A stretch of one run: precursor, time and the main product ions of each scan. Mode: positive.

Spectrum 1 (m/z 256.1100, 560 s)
57.0706(74)  67.0548(92)  69.0705(67)  72.0049(53)  81.0703(64)
89.0599(100)  133.0858(63)  160.0641(63)  217.9693(61)  218.0448(62)

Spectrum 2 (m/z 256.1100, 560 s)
57.0706(100)  66.8862(50)  89.0599(84)  95.0859(75)  97.1019(64)
109.1018(58)  193.2422(60)  221.2208(57)  239.1494(84)  242.9115(61)

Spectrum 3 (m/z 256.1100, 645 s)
57.9115(74)  65.0236(72)  81.0701(74)  95.0855(100)  127.8760(88)
144.0371(82)  163.9609(91)  235.1218(83)  238.9102(92)

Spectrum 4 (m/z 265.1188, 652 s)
85.8965(89)  103.0414(100)  246.1361(95)

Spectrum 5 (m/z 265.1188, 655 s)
77.0822(68)  234.1346(100)

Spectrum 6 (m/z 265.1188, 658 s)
67.0467(47)  91.0546(73)  105.0703(75)  118.0738(46)  128.9780(46)
192.0894(65)  234.1348(100)

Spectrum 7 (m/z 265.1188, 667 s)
66.9271(32)  91.0547(82)  105.0703(51)  192.0902(50)  234.1347(100)

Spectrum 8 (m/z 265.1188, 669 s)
59.0048(89)  92.0580(100)  129.1729(82)

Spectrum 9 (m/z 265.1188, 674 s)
91.0547(70)  96.0765(50)  105.0702(70)  142.1845(49)  234.1349(100)

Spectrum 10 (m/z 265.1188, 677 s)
65.9031(55)  65.9066(57)  91.0547(61)  234.1351(100)

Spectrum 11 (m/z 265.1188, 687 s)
91.0548(100)  168.0826(65)  234.1359(99)

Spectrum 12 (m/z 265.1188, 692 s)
91.0547(98)  105.0702(100)

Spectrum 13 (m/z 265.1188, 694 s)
66.8902(100)  253.0690(97)

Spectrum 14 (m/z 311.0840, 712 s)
86.0959(5)  156.0113(10)  156.0768(20)  311.0800(100)

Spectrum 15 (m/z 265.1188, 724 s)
62.9826(40)  66.9905(34)  68.0285(37)  128.9534(100)  134.0321(40)
180.0095(65)  190.2410(34)

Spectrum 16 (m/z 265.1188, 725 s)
62.0180(22)  62.9824(30)  81.0702(27)  97.9510(20)  128.9451(24)
128.9532(100)  178.1580(35)

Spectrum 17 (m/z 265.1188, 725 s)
91.0550(31)  128.9534(100)  178.1598(32)

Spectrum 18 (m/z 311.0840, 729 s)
84.9602(63)  113.9638(100)  141.9587(71)  159.9695(47)  182.9851(47)
190.9154(37)  239.0894(58)  246.9047(33)  269.9211(29)  311.0799(28)

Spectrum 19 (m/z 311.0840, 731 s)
84.9602(100)  113.9639(97)  141.9588(64)  159.9694(43)  172.9044(37)
182.9853(34)  190.9151(63)  239.0899(60)  246.9045(74)  283.0786(29)

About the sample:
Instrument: Q Exactive Plus
Preparation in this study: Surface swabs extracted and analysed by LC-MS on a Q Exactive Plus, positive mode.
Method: positive mode, Q Exactive Plus
Run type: standard
Study: 06242021-swab-project- -run-by
MassIVE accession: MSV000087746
